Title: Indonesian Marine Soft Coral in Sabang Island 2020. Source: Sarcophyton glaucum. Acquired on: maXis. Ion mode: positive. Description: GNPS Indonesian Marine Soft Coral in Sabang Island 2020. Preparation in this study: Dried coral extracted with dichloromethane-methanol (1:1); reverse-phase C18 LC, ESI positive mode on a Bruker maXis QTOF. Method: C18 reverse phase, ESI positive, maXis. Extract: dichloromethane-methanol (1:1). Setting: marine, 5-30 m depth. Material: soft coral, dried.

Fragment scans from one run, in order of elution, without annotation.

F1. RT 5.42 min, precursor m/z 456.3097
334.2926:3
333.2887:24
332.2851:100
276.2198:7
265.2227:3
264.2191:16
250.2027:6
209.1558:3
208.1528:20
197.1551:3
196.1516:21
168.0487:30
150.0366:4
137.1086:3
123.0923:11
109.0748:4
95.0577:5
81.0402:6

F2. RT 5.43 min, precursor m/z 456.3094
333.2888:26
332.2853:100
276.2198:9
265.2225:3
264.2189:16
250.2021:6
208.1528:20
197.1546:3
196.1517:24
182.1347:3
168.0487:31
150.0361:5
137.1093:4
123.0922:14
112.0500:3
109.0750:6
95.0577:7
81.0403:8

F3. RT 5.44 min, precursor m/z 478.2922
478.2922:100
476.2759:4
434.2363:3
417.2549:3
416.2533:9
405.2534:4
404.2505:15
403.2444:25
355.2710:21
354.2685:79
352.2538:5
272.1858:3
219.1417:5
218.1357:14
204.1187:2
150.0676:5
146.9869:8
136.0499:6

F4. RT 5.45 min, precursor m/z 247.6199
244.1086:68
227.0817:34
224.0793:25
186.0583:24
180.9638:29
159.0952:52
145.9746:24
145.0800:25
134.9550:40
133.0770:32
130.9772:23
121.0763:35
116.9617:65
109.0752:32
107.0570:23
98.9475:100
88.9088:27
81.0397:28

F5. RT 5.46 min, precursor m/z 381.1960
381.1960:100
340.1881:1
339.1840:5
323.1873:3
322.1751:4
321.1720:20
197.1166:1
183.1004:1
171.0992:1
165.0676:1
159.0962:1
157.0798:1
147.0963:1
145.0783:1
119.0600:1
107.0593:1
105.0432:1
91.0265:1

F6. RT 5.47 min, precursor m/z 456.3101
454.2878:20
333.2890:27
332.2848:100
276.2191:8
265.2228:5
264.2186:11
250.2028:6
208.1522:19
196.1516:26
168.0489:25
150.0360:4
137.1089:4
135.0936:4
123.0925:16
109.0754:5
98.0688:4
95.0574:7
81.0409:8

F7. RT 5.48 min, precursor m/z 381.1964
381.1962:100
357.1975:2
341.1927:2
340.1877:10
339.1833:29
323.1839:3
322.1752:4
321.1729:25
161.0764:2
159.0947:2
157.0806:2
147.0941:2
145.0791:2
121.0755:2
119.0592:1
109.0752:2
107.0598:1
105.0441:2

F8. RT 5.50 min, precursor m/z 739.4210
737.3908:28
736.4005:11
722.4222:14
427.2405:49
425.2244:21
423.1989:11
421.1786:19
406.3008:12
389.1841:15
382.1995:21
381.1965:100
371.1727:20
367.2164:38
365.2037:13
360.2054:13
357.1921:12
355.1805:17
339.1845:22

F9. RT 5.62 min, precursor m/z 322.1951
322.1955:20
225.0650:3
198.0919:6
190.0884:3
189.0853:100
180.0795:77
171.0736:29
161.0526:3
159.0959:4
154.0435:5
147.0942:4
145.0788:6
133.0781:5
121.0771:3
119.0607:4
107.0599:4
105.0435:5
81.0404:3

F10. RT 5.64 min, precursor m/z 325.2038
325.2038:100
322.6971:5
207.0533:5
190.0873:6
189.0853:40
180.0794:24
171.0726:12
154.0425:9
145.0788:8
141.0006:5
131.0616:5
121.0753:5
119.0602:5
107.0590:6
105.0439:8
93.0421:6
91.0265:5
81.0399:5

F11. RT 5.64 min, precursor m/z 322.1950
322.1949:20
198.0914:6
189.0854:100
180.0794:74
171.0735:24
163.0502:3
161.0519:5
159.0966:3
154.0434:5
147.0941:4
145.0798:5
133.0773:5
121.0759:4
119.0603:4
107.0592:5
105.0437:4
93.0422:3
81.0405:3

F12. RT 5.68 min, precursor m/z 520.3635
460.3420:3
338.3235:3
337.3203:24
336.3168:100
189.0844:1
168.0486:13
150.0364:3

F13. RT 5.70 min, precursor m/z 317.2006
175.0915:53
173.1122:58
171.0966:70
169.0816:50
161.0747:73
159.0958:83
157.0804:69
149.0739:49
147.0948:57
145.0797:97
143.0624:76
135.0572:65
133.0774:93
131.0615:83
121.0764:54
119.0611:100
107.0589:66
105.0434:96

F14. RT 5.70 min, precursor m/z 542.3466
542.3466:100
484.3197:7
483.3268:20
482.3224:50
480.3085:4
468.3050:5
467.3018:11
419.3250:15
418.3233:65
408.2869:8
407.2738:10
359.3054:13
359.2471:4
359.1779:9
358.3016:45
341.1743:4
146.9865:4
136.0506:5

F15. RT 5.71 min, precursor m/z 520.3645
460.3408:2
396.3400:5
360.1917:1
359.1784:2
341.1693:2
338.3261:2
337.3196:26
336.3171:100
322.6956:2
322.1958:3
205.0666:2
189.0845:3
168.0486:12
161.1102:1
159.0970:2
150.0395:2
133.0772:2
119.0596:1

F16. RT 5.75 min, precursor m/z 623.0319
623.0323:100
558.0148:25
541.0070:8
540.0041:78
477.9851:27
475.9897:15
457.9803:4
455.9829:15
415.9663:9
413.9710:9
393.9630:15
351.9521:5
331.9451:9
289.9317:4
252.9731:6
154.9890:6

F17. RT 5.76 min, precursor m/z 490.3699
490.3698:100
488.2739:2
487.3304:2
433.2513:4
432.2474:20
427.2385:2
359.1809:2
355.1763:3
317.1958:3
313.2603:6
257.2344:2
159.0950:2
147.0937:2
132.0787:21
105.0817:2
104.0805:64
95.0580:2
86.0668:3

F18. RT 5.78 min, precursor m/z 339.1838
339.1830:100
175.0936:15
173.1120:19
163.0910:11
149.0748:12
147.0951:16
145.0782:11
143.0636:11
135.0572:11
131.0613:10
121.0780:15
119.0617:13
109.0381:17
107.0586:20
105.0452:15
95.0562:11
93.0404:13
81.0390:10

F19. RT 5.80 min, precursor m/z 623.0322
623.0319:100
558.0157:24
541.0077:9
540.0046:76
477.9862:30
475.9910:15
457.9772:4
455.9838:14
415.9669:10
413.9709:10
393.9640:14
351.9510:7
331.9434:9
325.2063:4
289.9312:5
252.9735:4
154.9889:4

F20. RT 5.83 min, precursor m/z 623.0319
623.0325:100
558.0165:24
541.0060:9
540.0040:78
478.9844:4
477.9844:28
475.9901:15
457.9803:5
455.9849:15
415.9658:10
413.9718:10
393.9639:16
351.9515:5
331.9443:8
325.2042:4
289.9319:7

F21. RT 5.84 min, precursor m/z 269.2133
269.2134:68
213.1468:74
211.1313:52
199.1299:65
185.1139:57
173.1131:73
171.0970:72
169.0809:60
161.1110:50
159.0960:91
157.0800:100
147.0949:54
145.0793:74
143.0634:53
142.0548:43
133.0779:59
119.0604:84
105.0439:58

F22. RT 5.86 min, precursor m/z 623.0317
623.0311:100
558.0165:23
541.0069:9
540.0035:77
477.9851:29
475.9892:16
457.9781:4
455.9827:14
415.9678:10
413.9702:11
393.9640:16
351.9519:7
331.9452:9
325.2025:8
289.9315:5

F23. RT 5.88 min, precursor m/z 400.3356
400.3354:67
342.2636:3
341.2592:16
257.2345:1
240.2268:1
239.2227:5
145.0815:1
144.0795:13
129.0546:2
109.0751:1
95.0574:2
86.0029:4
85.0724:1
84.9992:100

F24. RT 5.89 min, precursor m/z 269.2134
213.1463:39
199.1292:66
185.1147:45
173.1123:56
171.0978:65
159.0955:83
157.0805:100
156.0722:40
147.0952:49
145.0785:92
143.0624:62
142.0556:45
133.0780:61
131.0621:50
119.0611:91
109.0748:43
107.0588:40
105.0439:73

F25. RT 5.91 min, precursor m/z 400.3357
400.3359:71
398.2639:7
342.2624:4
341.2612:13
341.1977:2
334.2616:2
239.2218:6
213.1462:2
159.0970:1
145.0804:3
144.0795:19
133.0779:2
119.0602:1
105.0423:2
95.0585:2
86.0034:6
84.9994:100
83.0551:2

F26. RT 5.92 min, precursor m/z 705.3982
705.3979:71
703.3846:61
702.3704:12
405.1820:14
391.2024:13
390.1905:23
389.1857:100
387.1706:41
373.1926:31
372.1798:16
371.1750:56
357.1956:19
356.1842:18
355.1786:34
343.1795:31
339.1836:13
327.1852:15
271.1181:15

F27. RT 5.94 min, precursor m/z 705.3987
705.3989:100
703.3847:72
702.3751:16
405.1814:20
403.2020:17
391.2003:14
390.1895:26
389.1870:98
387.1700:43
385.1565:15
373.1908:39
372.1819:16
371.1753:73
357.1960:27
357.1616:15
355.1790:44
343.1801:53
271.1166:15

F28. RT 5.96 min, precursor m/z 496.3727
496.3721:55
494.3560:10
494.2889:7
434.2662:6
370.3115:4
369.3021:18
351.2934:4
332.2824:6
256.2138:20
238.2031:7
184.0546:100
181.0060:4
166.0424:4
127.0520:21
124.9759:29
105.0831:4
104.0801:93
86.0673:14

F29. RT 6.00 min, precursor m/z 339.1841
339.1843:100
264.2571:38
189.0858:8
169.0831:8
159.0932:12
157.0817:17
149.0731:13
147.0933:12
143.0624:10
133.0770:17
131.0642:10
119.0630:9
109.0767:11
107.0592:10
105.0417:13
95.0566:10
93.0417:12
91.0250:11

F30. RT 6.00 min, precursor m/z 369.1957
369.1950:100
326.3326:38
309.2101:11
296.3216:34
175.0952:7
161.1109:7
159.0968:13
157.0794:8
149.1098:8
147.0955:9
145.0781:18
135.0558:8
131.0629:11
121.0791:8
119.0635:8
107.0575:10
105.0431:20
81.0400:7
